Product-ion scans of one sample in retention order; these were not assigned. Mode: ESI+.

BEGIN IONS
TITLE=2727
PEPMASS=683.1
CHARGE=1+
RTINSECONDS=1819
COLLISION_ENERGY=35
303.1 100
345.1 5
435.2 3
533.1 6
550.9 98
END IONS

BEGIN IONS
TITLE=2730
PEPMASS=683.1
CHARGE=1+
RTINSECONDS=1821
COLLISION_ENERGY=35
303.1 100
345.2 5
435.1 3
533.2 6
551.0 95
END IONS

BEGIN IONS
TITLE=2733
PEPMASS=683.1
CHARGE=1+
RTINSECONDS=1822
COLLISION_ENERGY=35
303.1 100
345.1 5
435.2 4
533.1 6
550.9 97
END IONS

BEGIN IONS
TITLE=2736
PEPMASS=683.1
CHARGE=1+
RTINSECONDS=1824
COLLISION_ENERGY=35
303.1 97
345.2 5
435.2 4
533.1 5
550.9 100
END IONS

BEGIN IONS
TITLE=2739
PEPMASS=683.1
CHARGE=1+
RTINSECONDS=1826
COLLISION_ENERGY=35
303.1 100
345.1 7
435.2 4
533.1 7
551.0 92
END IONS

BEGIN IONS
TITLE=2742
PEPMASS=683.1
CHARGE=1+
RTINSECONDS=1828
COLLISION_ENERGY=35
303.1 100
345.1 8
399.2 2
435.2 7
459.2 4
477.2 4
521.3 3
533.1 14
551.0 81
623.3 2
665.4 3
END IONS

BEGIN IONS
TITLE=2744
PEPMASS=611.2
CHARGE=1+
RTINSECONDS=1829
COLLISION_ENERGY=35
195.1 13
303.1 74
366.2 11
369.2 11
397.2 41
398.2 98
399.4 14
436.2 8
437.2 14
448.2 41
449.2 100
450.2 16
465.0 14
578.3 29
END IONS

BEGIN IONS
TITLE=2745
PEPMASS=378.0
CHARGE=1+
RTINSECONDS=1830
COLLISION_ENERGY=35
310.0 100
END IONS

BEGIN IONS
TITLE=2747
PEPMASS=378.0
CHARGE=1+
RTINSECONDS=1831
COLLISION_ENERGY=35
310.0 100
END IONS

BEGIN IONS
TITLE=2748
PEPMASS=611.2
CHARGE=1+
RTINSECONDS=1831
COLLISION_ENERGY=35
195.1 13
303.1 54
366.2 13
369.3 10
397.3 46
398.3 100
399.3 19
437.2 13
448.2 45
449.2 100
450.2 20
465.1 12
578.3 30
579.4 9
END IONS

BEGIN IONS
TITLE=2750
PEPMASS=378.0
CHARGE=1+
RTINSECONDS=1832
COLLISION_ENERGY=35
310.0 100
END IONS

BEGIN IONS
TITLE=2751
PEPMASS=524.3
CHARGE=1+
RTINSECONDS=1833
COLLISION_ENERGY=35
264.2 16
334.2 14
335.1 9
348.1 25
349.2 100
350.2 21
392.2 28
393.2 31
437.1 8
439.0 9
452.2 8
464.2 57
480.3 43
506.1 25
END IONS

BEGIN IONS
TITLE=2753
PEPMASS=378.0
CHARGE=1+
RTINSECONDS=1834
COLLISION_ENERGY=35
310.0 100
END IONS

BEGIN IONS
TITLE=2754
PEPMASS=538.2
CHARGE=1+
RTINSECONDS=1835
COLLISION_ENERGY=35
285.1 28
323.2 35
358.3 32
391.4 68
392.3 82
450.2 38
454.2 39
456.7 31
494.1 32
503.2 56
510.3 36
520.2 100
523.9 43
530.0 35
END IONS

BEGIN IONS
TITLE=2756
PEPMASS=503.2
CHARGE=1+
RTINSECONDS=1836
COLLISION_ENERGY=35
146.0 3
161.1 3
175.2 3
209.2 2
232.2 3
260.1 37
291.2 4
311.1 14
323.1 32
341.1 7
388.1 49
405.2 100
485.1 4
END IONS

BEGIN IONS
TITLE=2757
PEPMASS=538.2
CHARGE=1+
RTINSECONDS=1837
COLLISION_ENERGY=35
193.1 15
285.1 13
311.2 43
323.3 24
329.0 19
336.5 13
341.1 33
358.9 40
399.1 18
468.5 17
502.1 35
502.9 100
514.5 26
520.3 25
END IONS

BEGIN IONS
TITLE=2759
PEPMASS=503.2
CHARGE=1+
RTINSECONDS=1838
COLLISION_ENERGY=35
146.1 3
161.2 4
175.2 3
209.3 3
232.2 2
260.2 36
291.1 4
311.2 15
323.1 34
341.1 9
371.0 3
388.2 46
405.2 100
485.1 5
END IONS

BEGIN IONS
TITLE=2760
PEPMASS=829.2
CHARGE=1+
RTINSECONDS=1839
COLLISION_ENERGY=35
553.5 2
614.2 18
635.2 9
640.2 16
667.3 6
672.2 27
737.3 4
761.4 4
779.3 8
793.3 3
797.2 100
811.3 4
END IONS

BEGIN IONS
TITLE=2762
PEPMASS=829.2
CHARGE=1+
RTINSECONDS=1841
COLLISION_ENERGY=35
553.3 4
614.2 17
635.3 9
640.2 17
658.1 2
667.3 8
672.3 26
737.4 4
761.3 4
769.1 2
779.2 6
793.2 3
797.3 100
811.3 5
END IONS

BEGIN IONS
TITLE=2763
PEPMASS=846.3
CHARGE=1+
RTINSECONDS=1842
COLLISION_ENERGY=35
319.2 26
336.9 15
396.9 32
571.2 100
630.9 16
647.4 13
648.6 47
683.1 24
715.3 12
772.0 27
810.6 62
823.6 9
827.3 14
828.2 14
END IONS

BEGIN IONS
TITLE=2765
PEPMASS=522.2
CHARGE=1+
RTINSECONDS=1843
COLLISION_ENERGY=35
166.2 20
342.0 35
347.2 4
360.0 100
391.6 5
424.1 4
464.4 7
478.2 42
493.0 5
494.1 10
498.3 10
500.6 6
504.1 28
505.6 8
END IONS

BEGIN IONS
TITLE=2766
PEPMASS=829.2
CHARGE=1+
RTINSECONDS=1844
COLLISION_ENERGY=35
553.4 22
583.3 5
614.3 17
635.2 7
640.2 15
667.4 9
671.7 5
672.3 20
737.2 3
747.5 3
769.3 4
779.4 5
797.2 100
811.1 11
END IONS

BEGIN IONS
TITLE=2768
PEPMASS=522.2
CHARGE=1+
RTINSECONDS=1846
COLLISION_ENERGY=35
166.2 23
342.1 42
347.1 8
360.0 100
407.2 5
413.4 7
424.2 6
463.2 5
477.1 5
478.2 48
486.3 8
494.2 5
504.2 21
505.2 5
END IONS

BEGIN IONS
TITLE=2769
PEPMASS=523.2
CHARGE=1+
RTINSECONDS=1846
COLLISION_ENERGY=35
166.2 21
167.2 8
296.1 5
335.1 6
342.2 17
343.2 39
360.1 39
361.1 100
424.2 3
441.3 8
465.2 4
478.3 3
479.3 7
505.2 13
END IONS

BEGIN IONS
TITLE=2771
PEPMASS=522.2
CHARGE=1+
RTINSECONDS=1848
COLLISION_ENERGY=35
166.1 19
177.1 5
269.2 4
272.4 2
296.6 2
324.2 4
334.4 3
342.1 31
360.1 100
478.3 19
489.8 5
494.3 6
504.2 7
505.5 4
END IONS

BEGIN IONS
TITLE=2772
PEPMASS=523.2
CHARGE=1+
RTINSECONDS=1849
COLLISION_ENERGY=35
166.2 16
167.2 11
296.1 3
335.2 4
342.1 15
343.2 30
360.1 43
361.1 100
441.2 4
478.2 3
479.2 7
504.5 4
505.2 12
END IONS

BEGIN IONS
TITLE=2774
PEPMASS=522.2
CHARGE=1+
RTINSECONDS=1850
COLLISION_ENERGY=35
166.2 25
324.1 3
342.1 33
360.0 100
404.0 3
477.8 3
478.4 13
504.3 8
END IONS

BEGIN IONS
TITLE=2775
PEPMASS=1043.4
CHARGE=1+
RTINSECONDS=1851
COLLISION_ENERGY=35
401.2 5
471.3 5
513.4 5
549.0 6
654.2 5
795.0 7
831.2 5
846.4 11
880.8 8
881.4 100
882.2 8
999.1 7
1013.1 5
1025.3 8
END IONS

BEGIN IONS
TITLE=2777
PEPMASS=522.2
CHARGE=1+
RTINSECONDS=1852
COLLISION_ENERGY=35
166.1 16
342.2 30
347.2 4
360.1 100
477.9 10
478.5 4
494.1 4
502.7 3
504.2 10
END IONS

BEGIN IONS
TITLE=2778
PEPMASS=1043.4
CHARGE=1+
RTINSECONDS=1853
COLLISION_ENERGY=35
441.2 4
667.2 5
685.4 4
697.2 5
809.4 6
846.3 12
881.4 100
882.4 6
886.4 5
903.4 7
945.0 4
995.3 10
1015.5 9
1025.5 19
END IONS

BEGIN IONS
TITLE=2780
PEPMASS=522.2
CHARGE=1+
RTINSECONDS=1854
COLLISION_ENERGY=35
166.2 20
177.1 3
324.2 4
342.2 41
360.1 100
478.4 3
504.0 5
END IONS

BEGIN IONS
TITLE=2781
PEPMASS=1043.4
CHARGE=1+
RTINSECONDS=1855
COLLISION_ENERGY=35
471.3 5
541.2 6
603.7 7
681.2 5
758.4 6
846.3 11
851.4 7
881.3 100
882.5 5
885.8 7
902.8 4
945.3 5
971.8 7
1025.3 13
END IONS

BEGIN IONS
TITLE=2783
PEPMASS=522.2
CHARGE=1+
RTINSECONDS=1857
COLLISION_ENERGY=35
166.2 18
296.1 3
324.2 5
342.2 36
360.1 100
478.3 3
504.1 4
END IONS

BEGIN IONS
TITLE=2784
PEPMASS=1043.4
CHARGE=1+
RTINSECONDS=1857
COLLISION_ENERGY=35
471.1 14
668.5 9
685.2 10
758.2 9
816.4 8
839.9 12
847.3 7
857.2 7
868.2 10
881.4 100
882.4 11
957.1 7
1007.3 7
1025.1 11
END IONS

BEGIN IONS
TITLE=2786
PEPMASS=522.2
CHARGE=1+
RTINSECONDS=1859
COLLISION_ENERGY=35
166.2 13
195.3 2
296.1 2
324.6 5
342.2 41
360.1 100
423.1 3
433.2 2
478.5 4
479.5 3
486.1 3
504.2 3
END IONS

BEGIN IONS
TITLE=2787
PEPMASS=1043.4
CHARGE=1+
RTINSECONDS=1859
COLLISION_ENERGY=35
403.3 7
471.3 7
537.2 8
758.3 21
795.6 7
846.3 12
881.3 100
886.0 8
895.1 8
903.4 7
995.6 14
999.5 15
1014.8 12
1025.3 20
END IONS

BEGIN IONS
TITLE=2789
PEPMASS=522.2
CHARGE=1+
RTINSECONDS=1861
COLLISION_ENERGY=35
166.1 19
342.2 50
360.1 100
365.1 3
421.3 4
473.6 2
486.5 2
494.2 3
504.2 7
513.3 2
END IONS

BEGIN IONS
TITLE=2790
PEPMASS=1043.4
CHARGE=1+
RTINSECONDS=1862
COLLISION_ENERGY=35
336.0 12
471.5 11
651.0 21
654.4 11
685.2 14
758.2 21
795.1 19
803.2 8
849.2 9
880.6 10
881.2 100
885.4 9
1013.2 16
1025.2 25
END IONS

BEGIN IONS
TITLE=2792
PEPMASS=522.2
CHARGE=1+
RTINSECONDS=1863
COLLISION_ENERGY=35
166.2 9
234.2 3
321.7 5
331.3 3
341.3 3
342.1 36
360.1 100
463.6 3
465.6 3
468.4 3
491.2 4
495.2 3
504.2 9
505.4 8
END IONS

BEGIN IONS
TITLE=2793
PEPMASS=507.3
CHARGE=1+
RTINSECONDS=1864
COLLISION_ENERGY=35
176.0 2
177.2 5
207.3 7
213.1 6
273.3 19
345.1 2
355.1 100
356.2 6
375.1 5
489.3 3
498.3 13
END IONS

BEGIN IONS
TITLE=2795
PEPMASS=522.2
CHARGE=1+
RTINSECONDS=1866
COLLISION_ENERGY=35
166.2 16
176.4 6
177.0 10
342.1 25
347.2 5
358.3 5
360.1 100
400.3 7
448.3 7
456.1 4
466.3 5
478.3 11
494.1 4
504.1 13
END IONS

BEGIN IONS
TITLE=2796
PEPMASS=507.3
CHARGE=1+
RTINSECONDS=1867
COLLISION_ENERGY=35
177.3 4
207.2 5
213.1 6
273.2 19
345.2 4
355.1 100
356.1 7
375.0 5
489.3 3
498.2 8
498.8 4
END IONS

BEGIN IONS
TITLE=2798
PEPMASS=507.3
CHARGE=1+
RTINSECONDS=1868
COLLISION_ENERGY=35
177.2 3
207.1 4
213.1 4
273.1 16
273.8 4
344.8 3
355.1 100
356.2 7
375.0 2
489.2 4
498.4 11
END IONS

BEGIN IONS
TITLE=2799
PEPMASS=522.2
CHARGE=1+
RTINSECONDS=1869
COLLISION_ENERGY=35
166.1 16
347.2 10
359.1 16
360.2 100
404.0 18
437.2 11
451.7 17
457.3 11
472.9 22
473.6 14
476.3 13
478.3 39
494.3 28
505.6 13
END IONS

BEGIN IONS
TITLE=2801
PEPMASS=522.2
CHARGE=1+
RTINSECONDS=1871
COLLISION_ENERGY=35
342.2 32
360.3 81
436.6 36
447.6 26
451.2 19
456.8 27
478.4 50
492.3 32
493.9 23
495.8 33
502.3 32
504.1 100
512.1 20
512.8 33
END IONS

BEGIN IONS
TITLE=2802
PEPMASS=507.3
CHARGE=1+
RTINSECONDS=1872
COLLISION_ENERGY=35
177.2 3
212.9 2
273.1 5
273.8 2
345.1 2
355.1 100
356.2 12
459.2 3
461.1 2
477.1 2
489.1 8
498.2 6
END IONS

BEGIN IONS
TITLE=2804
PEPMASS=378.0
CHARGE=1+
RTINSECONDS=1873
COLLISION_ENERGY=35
310.0 100
END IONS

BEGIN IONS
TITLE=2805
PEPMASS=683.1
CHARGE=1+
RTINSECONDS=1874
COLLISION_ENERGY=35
303.1 59
345.1 31
387.3 12
399.2 6
435.2 40
521.2 12
537.4 8
543.4 11
551.0 50
583.2 6
638.7 6
651.2 8
664.6 11
665.2 100
END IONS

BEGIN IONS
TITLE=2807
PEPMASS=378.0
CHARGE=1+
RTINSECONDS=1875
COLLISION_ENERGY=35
310.0 100
END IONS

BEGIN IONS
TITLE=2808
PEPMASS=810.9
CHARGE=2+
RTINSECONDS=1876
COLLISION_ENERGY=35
666.1 25
679.8 55
680.4 43
722.6 24
728.1 7
736.3 100
737.0 89
788.1 34
793.5 17
1065.5 16
1164.6 31
1165.6 18
1221.5 10
1222.6 8
END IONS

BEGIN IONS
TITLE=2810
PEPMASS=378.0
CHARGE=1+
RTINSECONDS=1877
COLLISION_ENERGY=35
310.0 100
END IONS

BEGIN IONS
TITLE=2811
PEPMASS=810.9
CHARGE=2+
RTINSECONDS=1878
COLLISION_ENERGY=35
666.1 15
679.8 31
680.5 26
722.6 12
727.7 5
736.5 100
737.5 8
788.1 19
793.6 7
1065.5 7
1164.5 16
1165.5 10
1221.6 8
1222.6 4
END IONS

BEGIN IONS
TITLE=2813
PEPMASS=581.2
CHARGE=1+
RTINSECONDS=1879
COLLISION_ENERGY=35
287.2 27
303.2 33
336.4 30
354.2 34
368.3 54
415.2 36
419.2 33
433.2 42
441.2 39
449.1 46
482.0 29
499.2 100
548.4 48
563.0 65
END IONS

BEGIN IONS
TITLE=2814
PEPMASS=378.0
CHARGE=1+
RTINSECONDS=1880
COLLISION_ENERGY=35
310.0 100
END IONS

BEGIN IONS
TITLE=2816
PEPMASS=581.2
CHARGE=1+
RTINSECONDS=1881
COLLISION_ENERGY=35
296.2 17
336.2 17
354.3 20
367.3 45
368.2 100
415.3 23
417.0 17
431.1 17
449.0 32
482.2 17
499.2 94
548.2 46
562.4 23
563.3 28
END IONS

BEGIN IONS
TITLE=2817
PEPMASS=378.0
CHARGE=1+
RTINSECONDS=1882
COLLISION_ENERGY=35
310.0 100
END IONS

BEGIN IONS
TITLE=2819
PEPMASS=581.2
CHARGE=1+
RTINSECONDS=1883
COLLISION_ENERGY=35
286.9 18
335.4 16
354.2 18
367.1 26
368.2 100
415.1 24
431.1 13
449.1 32
483.1 14
499.2 57
537.2 27
537.8 14
548.4 13
563.2 39
END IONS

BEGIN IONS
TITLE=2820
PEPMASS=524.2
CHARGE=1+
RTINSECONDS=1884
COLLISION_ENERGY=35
263.3 11
275.2 16
332.1 12
333.2 11
335.2 36
348.3 38
349.3 100
350.4 15
362.0 39
393.3 51
419.1 12
480.2 61
506.3 32
507.4 11
END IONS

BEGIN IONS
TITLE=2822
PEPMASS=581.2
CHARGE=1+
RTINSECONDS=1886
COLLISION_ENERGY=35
336.3 22
367.2 42
368.3 100
369.4 14
398.2 17
419.2 20
466.2 18
482.3 16
499.0 32
505.8 19
537.3 23
548.3 36
562.5 17
563.3 33
END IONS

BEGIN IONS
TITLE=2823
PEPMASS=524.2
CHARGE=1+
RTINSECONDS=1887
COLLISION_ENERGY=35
275.0 12
333.2 14
335.0 38
348.2 35
349.0 59
350.2 20
362.1 17
392.2 13
393.3 26
439.2 13
464.2 29
480.2 100
494.6 12
506.1 15
END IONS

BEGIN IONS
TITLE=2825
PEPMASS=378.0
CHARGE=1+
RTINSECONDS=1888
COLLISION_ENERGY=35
310.0 100
END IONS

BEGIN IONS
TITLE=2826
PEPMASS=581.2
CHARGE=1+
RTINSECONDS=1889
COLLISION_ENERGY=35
367.2 32
368.3 100
369.3 15
415.4 13
441.1 21
449.3 16
466.3 16
499.5 17
537.3 13
548.4 23
551.4 11
553.7 11
562.4 30
563.3 42
END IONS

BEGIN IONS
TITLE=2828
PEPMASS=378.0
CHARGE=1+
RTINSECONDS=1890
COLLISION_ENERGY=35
310.0 100
END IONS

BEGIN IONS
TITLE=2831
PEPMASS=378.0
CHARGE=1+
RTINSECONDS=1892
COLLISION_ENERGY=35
310.0 100
END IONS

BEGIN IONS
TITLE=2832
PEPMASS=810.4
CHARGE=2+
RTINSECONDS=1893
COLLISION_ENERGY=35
666.1 21
680.1 77
722.6 23
736.4 100
737.0 64
788.1 25
793.2 10
994.4 7
1065.5 10
1066.6 6
1164.5 27
1165.6 13
1221.6 10
1222.6 7
END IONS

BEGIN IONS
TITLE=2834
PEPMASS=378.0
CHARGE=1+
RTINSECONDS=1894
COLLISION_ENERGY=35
310.0 100
END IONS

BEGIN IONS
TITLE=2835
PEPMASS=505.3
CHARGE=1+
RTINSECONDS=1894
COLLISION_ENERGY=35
175.2 13
193.2 22
211.2 83
278.1 4
343.0 3
372.9 100
406.1 4
423.2 15
487.2 4
END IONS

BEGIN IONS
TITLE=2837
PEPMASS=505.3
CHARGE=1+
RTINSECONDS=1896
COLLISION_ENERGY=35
175.2 13
193.1 22
211.1 73
278.1 2
343.0 2
372.9 100
406.2 2
423.2 9
487.3 2
END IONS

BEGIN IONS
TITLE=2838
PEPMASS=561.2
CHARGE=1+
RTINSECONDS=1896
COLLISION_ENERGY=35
205.2 14
265.3 14
267.2 48
365.3 18
367.2 28
381.2 28
399.2 92
428.3 18
429.2 100
441.3 44
457.3 17
471.2 26
517.3 18
543.3 72
END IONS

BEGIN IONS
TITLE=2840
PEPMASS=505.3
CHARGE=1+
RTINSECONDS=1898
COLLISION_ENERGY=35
175.2 14
193.2 21
211.2 79
343.0 2
373.0 100
423.2 3
END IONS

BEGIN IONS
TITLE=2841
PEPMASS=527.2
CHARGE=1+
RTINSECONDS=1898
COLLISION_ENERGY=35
275.1 14
317.2 4
333.1 3
335.1 14
389.2 2
395.2 100
396.2 7
END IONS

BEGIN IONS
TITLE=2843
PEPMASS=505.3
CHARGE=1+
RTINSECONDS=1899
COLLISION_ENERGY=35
175.1 15
193.1 22
211.1 80
343.2 3
372.9 100
423.2 4
END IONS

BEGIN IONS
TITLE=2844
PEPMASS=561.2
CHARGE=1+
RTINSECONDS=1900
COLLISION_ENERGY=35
188.2 6
205.2 14
267.3 10
363.2 11
381.2 37
399.1 100
411.3 6
427.3 6
428.1 4
429.1 42
456.1 6
457.3 8
519.6 5
543.3 42
END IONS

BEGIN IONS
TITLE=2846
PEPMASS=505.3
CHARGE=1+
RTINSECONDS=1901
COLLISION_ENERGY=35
175.1 14
193.1 21
211.1 78
372.9 100
423.2 6
END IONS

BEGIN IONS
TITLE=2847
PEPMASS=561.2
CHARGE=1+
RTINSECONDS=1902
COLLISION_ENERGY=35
188.1 10
205.1 33
267.2 4
363.3 16
381.1 28
399.0 100
415.3 5
428.2 5
429.1 27
457.2 3
517.3 5
531.7 4
539.3 5
543.3 27
END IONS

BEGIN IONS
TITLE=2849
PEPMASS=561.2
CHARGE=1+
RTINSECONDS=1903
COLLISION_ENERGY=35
188.2 9
205.1 33
363.3 17
367.2 4
381.1 52
397.4 3
399.1 100
413.4 4
421.2 3
429.1 15
441.5 5
471.1 4
474.1 4
543.2 32
END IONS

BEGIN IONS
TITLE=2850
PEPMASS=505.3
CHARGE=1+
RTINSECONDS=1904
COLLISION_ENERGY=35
175.1 14
193.2 21
211.1 86
272.5 3
278.2 3
303.2 2
343.0 2
373.0 100
406.2 3
423.3 15
END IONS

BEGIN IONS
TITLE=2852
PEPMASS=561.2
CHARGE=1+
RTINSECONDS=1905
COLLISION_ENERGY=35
188.1 16
205.2 42
267.1 3
363.1 20
365.2 4
381.1 36
399.1 100
415.3 6
421.4 3
429.3 3
466.0 3
517.3 4
542.7 4
543.4 19
END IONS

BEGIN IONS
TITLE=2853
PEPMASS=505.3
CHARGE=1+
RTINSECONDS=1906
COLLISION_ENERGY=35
175.2 16
193.2 22
211.2 96
272.4 14
273.3 2
278.1 7
303.1 3
343.0 4
372.5 12
373.1 100
406.2 8
423.3 41
424.3 4
487.3 3
END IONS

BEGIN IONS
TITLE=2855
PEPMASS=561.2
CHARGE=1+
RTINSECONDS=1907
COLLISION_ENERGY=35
188.0 12
205.1 38
267.2 3
363.2 17
365.2 3
381.1 35
399.0 100
415.3 3
428.4 5
429.3 8
441.2 3
497.0 3
517.4 4
543.1 17
END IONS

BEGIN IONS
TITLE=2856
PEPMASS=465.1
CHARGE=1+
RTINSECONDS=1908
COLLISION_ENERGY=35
303.1 100
END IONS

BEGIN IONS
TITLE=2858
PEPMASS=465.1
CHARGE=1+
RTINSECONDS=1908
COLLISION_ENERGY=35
303.1 100
END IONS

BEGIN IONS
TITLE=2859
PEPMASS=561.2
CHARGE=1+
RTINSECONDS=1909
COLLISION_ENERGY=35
188.1 9
205.1 20
309.1 9
363.2 33
367.2 9
381.2 27
399.2 100
428.4 11
429.2 18
456.4 22
457.3 12
501.1 9
517.3 21
543.1 26
END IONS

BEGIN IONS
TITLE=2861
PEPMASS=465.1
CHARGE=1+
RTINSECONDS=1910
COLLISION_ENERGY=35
303.1 100
END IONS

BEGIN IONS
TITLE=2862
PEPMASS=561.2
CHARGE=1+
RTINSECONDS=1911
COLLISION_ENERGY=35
367.0 15
381.2 39
398.5 21
399.2 100
415.2 15
429.3 37
441.3 17
456.3 46
457.3 16
517.2 26
531.2 18
543.3 62
544.3 14
551.9 15
END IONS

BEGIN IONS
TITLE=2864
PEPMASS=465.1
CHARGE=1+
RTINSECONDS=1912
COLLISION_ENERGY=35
303.1 100
END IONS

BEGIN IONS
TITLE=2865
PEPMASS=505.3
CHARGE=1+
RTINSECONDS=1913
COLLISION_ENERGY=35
175.2 12
193.2 15
211.2 100
272.3 40
273.2 8
278.3 11
303.1 9
342.9 8
359.3 6
373.0 45
406.3 13
423.3 66
424.3 8
487.1 7
END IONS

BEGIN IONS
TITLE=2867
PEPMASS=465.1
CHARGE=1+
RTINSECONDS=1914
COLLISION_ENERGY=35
303.1 100
END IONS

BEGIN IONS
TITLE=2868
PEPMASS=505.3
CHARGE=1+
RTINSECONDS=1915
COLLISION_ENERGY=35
175.2 10
193.1 13
211.1 81
272.4 47
273.2 8
278.1 20
303.1 8
343.3 10
359.3 16
373.1 45
406.2 20
423.3 100
424.2 9
487.1 12
END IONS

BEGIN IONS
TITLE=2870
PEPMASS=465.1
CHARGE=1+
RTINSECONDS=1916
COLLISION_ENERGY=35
303.1 100
END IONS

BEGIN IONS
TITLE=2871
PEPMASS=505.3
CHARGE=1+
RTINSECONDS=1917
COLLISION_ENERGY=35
175.2 13
193.1 10
211.1 100
263.1 8
272.4 24
278.2 12
343.0 12
359.3 24
372.9 46
406.1 17
423.2 67
424.1 9
475.3 7
487.1 24
END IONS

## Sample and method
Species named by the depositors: Eucommia ulmoides
Mass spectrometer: LTQ-FT (Thermo Fisher Scientific)
Sample: organism: Eucommia ulmoides; tissue: leaf; isolate: KDRI2022_SE33_EU0001
Dataset: Eucommia ulmoides leaf metabolite analysis
